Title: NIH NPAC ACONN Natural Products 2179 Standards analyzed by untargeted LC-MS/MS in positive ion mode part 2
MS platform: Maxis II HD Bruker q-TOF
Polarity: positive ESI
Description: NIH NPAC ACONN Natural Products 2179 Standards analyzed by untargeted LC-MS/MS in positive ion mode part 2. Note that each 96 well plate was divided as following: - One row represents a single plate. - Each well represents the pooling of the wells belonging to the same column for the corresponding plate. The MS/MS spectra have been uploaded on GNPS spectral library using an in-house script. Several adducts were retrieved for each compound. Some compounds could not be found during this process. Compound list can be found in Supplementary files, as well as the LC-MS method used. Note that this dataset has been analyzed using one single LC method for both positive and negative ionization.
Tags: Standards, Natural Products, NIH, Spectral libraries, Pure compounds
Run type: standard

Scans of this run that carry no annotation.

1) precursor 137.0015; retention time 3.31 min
125.0093,289
104.0148,498
96.9941,74
96.0002,743
95.0079,614
86.9926,999
77.9882,303
77.0009,72
72.9915,108
71.0076,105

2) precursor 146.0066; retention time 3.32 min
134.9181,277
107.0008,240
99.0103,368
96.9947,238
95.9990,999
95.0116,745
86.9909,900
86.9737,239
86.0025,377
78.9826,327

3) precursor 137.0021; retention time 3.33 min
116.0049,146
107.0015,124
104.0133,279
95.9993,616
95.0096,999
88.0004,99
87.9277,136
86.9936,868
86.0028,448
77.9880,202

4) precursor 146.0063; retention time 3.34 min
131.9746,306
108.0112,402
104.0149,640
100.9832,232
95.9961,995
95.0075,999
90.9506,289
87.9310,276
86.9922,716
77.9870,233

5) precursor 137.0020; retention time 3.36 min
117.0032,70
116.0082,136
104.0147,430
95.9987,661
95.8571,70
95.0096,999
87.9960,145
86.9928,812
86.0031,600
77.9898,224

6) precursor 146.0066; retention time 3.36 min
116.9736,192
116.0093,205
108.9570,205
104.0142,382
97.0008,319
95.9984,500
95.0097,999
90.9486,190
86.9955,525
86.0027,336

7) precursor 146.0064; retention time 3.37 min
125.9784,344
125.0111,244
104.0171,870
95.0098,514
87.9059,225
86.9936,999
86.0051,602
77.9877,217
76.9773,325
72.9361,351

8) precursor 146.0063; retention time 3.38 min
116.0045,104
104.0126,750
95.9986,487
95.0079,999
89.9467,97
86.9940,322
86.0023,524
81.9945,122
77.9864,116
76.9995,132

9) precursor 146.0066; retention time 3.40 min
118.9254,250
117.0508,236
116.0581,248
104.0153,222
96.0016,898
95.0097,999
87.9282,186
86.9808,438
77.9885,337
72.9346,191

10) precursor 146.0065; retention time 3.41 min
134.9206,260
132.9207,136
128.0645,144
104.0192,561
96.0002,447
95.0066,999
87.0645,252
86.9927,368
86.0039,309
77.9855,187

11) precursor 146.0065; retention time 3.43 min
116.9069,182
106.9160,232
104.0115,739
99.0068,193
95.9909,127
95.0101,544
94.9778,304
87.9913,370
86.9921,999
86.0023,304

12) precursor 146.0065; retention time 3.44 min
116.9945,312
116.0114,298
109.9896,217
104.0159,935
95.9988,999
95.0091,999
86.9933,723
86.0029,634
77.9853,234
76.9965,227

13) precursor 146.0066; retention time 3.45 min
116.0065,117
114.9170,95
104.0152,541
99.0034,83
96.0144,215
95.9988,456
95.0092,999
86.9907,200
86.0029,154
72.9357,171

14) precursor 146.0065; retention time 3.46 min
116.0041,174
114.9103,136
104.0116,280
100.9966,145
96.9897,192
95.9997,212
95.0088,999
87.9067,138
86.9945,140
86.0060,357

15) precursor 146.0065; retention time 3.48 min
125.0097,235
123.9323,319
104.0147,999
100.9812,186
96.9975,686
95.0067,521
90.9493,221
86.9931,589
85.9896,308
77.9865,280

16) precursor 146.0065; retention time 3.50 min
135.9206,225
125.0102,600
118.0018,307
104.0139,481
95.0081,764
89.9619,206
87.9911,255
86.9926,999
86.0002,464
77.9874,615

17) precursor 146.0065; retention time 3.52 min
135.9261,419
116.0060,327
115.9826,468
109.9596,241
96.0036,539
95.0082,999
94.9965,549
91.0058,439
87.0279,505
76.9976,484

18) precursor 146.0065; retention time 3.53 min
134.9786,82
134.9199,102
117.9122,79
98.9845,76
95.9989,292
95.0092,999
90.9493,96
87.9302,93
86.9910,111
85.9987,366

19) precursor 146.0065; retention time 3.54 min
125.0127,222
104.0145,118
97.0060,480
95.9969,454
95.1254,126
95.0120,999
86.9923,677
86.0018,604
77.9921,195
69.9885,198

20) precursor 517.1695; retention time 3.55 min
517.1762,606
473.1846,517
431.1707,299
413.1591,390
357.0985,999
327.0884,263
324.0651,153
313.0726,165
312.0650,346
299.0544,200

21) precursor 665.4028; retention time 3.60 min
334.2093,188
333.2097,612
315.1966,999
297.1869,537
269.1908,397
201.0921,162
149.1004,162
147.0803,268
107.0848,181
81.0321,288

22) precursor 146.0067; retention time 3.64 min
135.9415,186
133.9141,230
116.9099,211
116.0064,305
104.0143,519
97.0065,191
95.9972,726
95.0880,218
95.0038,999
78.0128,213

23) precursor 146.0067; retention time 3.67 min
121.9618,220
114.9140,239
104.0149,999
97.0021,322
95.9973,794
95.0096,974
90.9469,301
86.9916,578
77.9834,429
77.0018,417

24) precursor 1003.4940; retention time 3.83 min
514.2562,192
513.2493,999
454.2334,188
453.2274,625
394.2118,145
393.2054,860
333.1926,118
252.1815,129
251.1794,847
107.0835,77

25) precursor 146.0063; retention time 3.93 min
134.9161,182
116.0084,382
104.0153,869
98.9990,269
96.9855,131
95.0092,292
90.9482,190
86.9931,999
76.9992,365
74.0989,118

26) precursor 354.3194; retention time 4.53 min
331.3124,130
295.2829,138
129.0777,201
117.0714,371
111.0641,108
93.9578,122
93.0230,134
80.9987,107
79.0203,999
77.0361,132

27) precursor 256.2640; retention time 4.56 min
256.2637,999
191.8897,66
166.9866,47
128.9554,67
106.8997,68
105.0732,58
102.0908,53
101.9540,54
95.9506,59
88.0767,124

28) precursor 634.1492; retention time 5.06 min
634.1539,999
590.7446,13
476.1955,12
416.8181,11
416.7562,11
389.2520,11
363.0201,12
359.0622,18
290.9388,11
184.0784,12

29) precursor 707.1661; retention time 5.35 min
707.1734,999
432.1016,6
374.1007,6
372.1701,11
371.1668,9
358.0688,6
300.0649,12
299.0764,7
285.8039,9
91.0547,8

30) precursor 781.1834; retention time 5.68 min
781.1909,999
373.1036,25
361.0282,24
357.0690,23
355.0707,18
301.0678,17
300.0595,43
299.0615,19
227.0447,20
91.0542,16

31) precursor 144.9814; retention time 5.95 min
131.9618,252
131.9367,37
122.9639,40
121.9649,999
118.9329,25
98.9471,122
90.9245,39
76.9306,51

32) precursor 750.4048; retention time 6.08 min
712.3966,42
711.3850,277
710.3865,398
709.3849,999
695.3542,56
694.3564,53
693.3523,115
471.1539,28
387.2086,39
333.0678,30

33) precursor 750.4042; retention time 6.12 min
712.3911,32
711.3812,315
710.3831,314
709.3858,999
695.3478,54
694.3461,41
693.3544,159
471.1527,34
387.2103,58
331.1464,59

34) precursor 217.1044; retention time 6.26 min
217.1070,999
116.9679,55
95.0814,121
80.9483,193

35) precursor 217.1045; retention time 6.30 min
217.1052,999
212.8864,92
172.0713,80
145.0861,100
131.0475,143
126.9654,115
118.9694,178
116.9716,78
94.9007,153
80.9418,182

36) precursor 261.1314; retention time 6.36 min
261.1318,999
228.8963,85
212.1607,46
194.1001,42
194.0126,59
170.9939,103
152.9859,42
123.1194,46
121.0656,49
107.0489,60

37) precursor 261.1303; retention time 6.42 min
261.1309,999
244.1723,40
228.8858,60
215.8879,42
194.0125,40
179.0721,40
170.9999,102
128.0604,39
117.0670,48
93.9562,43

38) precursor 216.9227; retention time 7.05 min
84.0779,999
82.9441,662

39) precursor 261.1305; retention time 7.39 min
261.1310,999
237.9980,48
204.0859,44
194.0104,108
173.0992,33
170.9966,57
156.9394,78
147.0824,35
123.0457,32
119.0868,30

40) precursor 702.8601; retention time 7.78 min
566.8940,35
498.9040,44
431.9166,26
430.9155,269
362.9281,399
294.9388,89
227.9606,21
226.9521,999
158.9639,570
90.9769,479

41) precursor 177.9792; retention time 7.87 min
168.9648,125
134.9556,663
119.0500,202
96.8968,107
95.8992,98
91.0542,999
90.9467,237
87.9612,107
79.0211,295
72.9374,144

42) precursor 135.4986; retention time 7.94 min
116.0072,374
108.9563,378
104.0138,484
95.9996,456
95.0081,999
90.9475,347
87.9296,442
86.9885,582
77.9848,408
72.9373,392

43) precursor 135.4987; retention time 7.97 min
120.9402,310
116.9059,217
108.9603,486
104.0152,999
95.9990,420
95.0083,816
90.9486,756
86.9919,870
86.0041,319
77.9863,310

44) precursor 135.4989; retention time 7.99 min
108.9589,451
104.0145,400
95.9960,279
95.0068,999
90.9484,376
86.9927,803
85.9995,418
77.9882,365
76.9955,211
72.9358,601

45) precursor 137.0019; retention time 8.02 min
116.0063,211
104.0141,613
95.9984,740
95.0092,999
94.9842,60
87.9967,128
86.9935,796
86.0031,313
77.9869,328
76.9999,97

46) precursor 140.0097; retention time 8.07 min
125.9732,198
124.9638,202
116.9720,188
99.0029,825
97.0078,658
95.0109,190
87.9989,211
86.0042,247
80.9919,165
78.9958,999

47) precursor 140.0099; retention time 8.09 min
127.9520,166
124.9691,162
117.0130,282
110.0082,144
99.0020,736
97.0073,999
90.9885,165
86.9933,178
80.9985,136
78.9937,170

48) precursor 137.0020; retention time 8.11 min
125.0131,99
104.0151,512
97.0022,137
95.9980,696
95.0092,920
87.9268,112
86.9928,999
86.0035,448
77.9881,558
76.9971,123

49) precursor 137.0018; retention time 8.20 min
125.0112,160
116.0042,101
104.0136,533
97.0091,160
96.9997,175
95.9977,455
95.0087,999
86.9916,651
86.0021,204
77.9879,278

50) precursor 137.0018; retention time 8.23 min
116.0040,338
109.0072,168
104.0138,999
95.9989,879
95.0077,953
89.0116,141
86.9926,852
86.0027,745
80.0117,144
77.9903,306

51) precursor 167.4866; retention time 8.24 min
152.9688,701
134.9563,999
134.9199,750
125.0038,241
123.9936,478
120.9421,269
109.0075,314
101.9961,436
99.9994,307
97.0058,452

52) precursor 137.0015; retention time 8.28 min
125.0105,59
116.0055,246
104.0148,175
95.9983,497
95.0092,999
86.9928,526
86.0075,195
77.9888,81
76.9916,98
72.9401,105

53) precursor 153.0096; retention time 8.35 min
141.0172,268
140.9799,252
128.9493,152
122.9685,250
118.0172,300
110.0130,140
109.0109,188
97.0067,999
90.9491,140
78.9954,636

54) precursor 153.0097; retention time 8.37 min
141.0155,288
140.9804,238
123.0092,390
109.0131,155
108.9908,132
104.9973,396
101.0145,380
97.0076,999
78.9974,517
72.9369,137

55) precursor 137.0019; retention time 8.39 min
125.0137,123
118.9439,98
104.0153,435
97.0028,184
95.9982,717
95.0089,999
86.9927,921
86.0006,566
77.9879,233
70.9796,95

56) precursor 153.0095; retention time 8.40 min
141.9885,201
140.9790,225
118.0175,180
110.0216,204
108.9925,197
101.0158,294
97.0066,999
90.9472,289
79.0234,235
78.9945,421

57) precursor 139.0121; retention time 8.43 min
122.9646,165
115.0149,105
109.9990,107
108.9889,175
104.0156,181
97.0064,999
95.0127,124
93.9889,85
86.9912,90
78.9957,372

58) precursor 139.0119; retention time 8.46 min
123.9724,132
118.0222,116
112.9739,108
100.0012,141
99.9737,104
97.9954,163
97.0077,999
86.9931,645
78.9910,152
77.9879,124
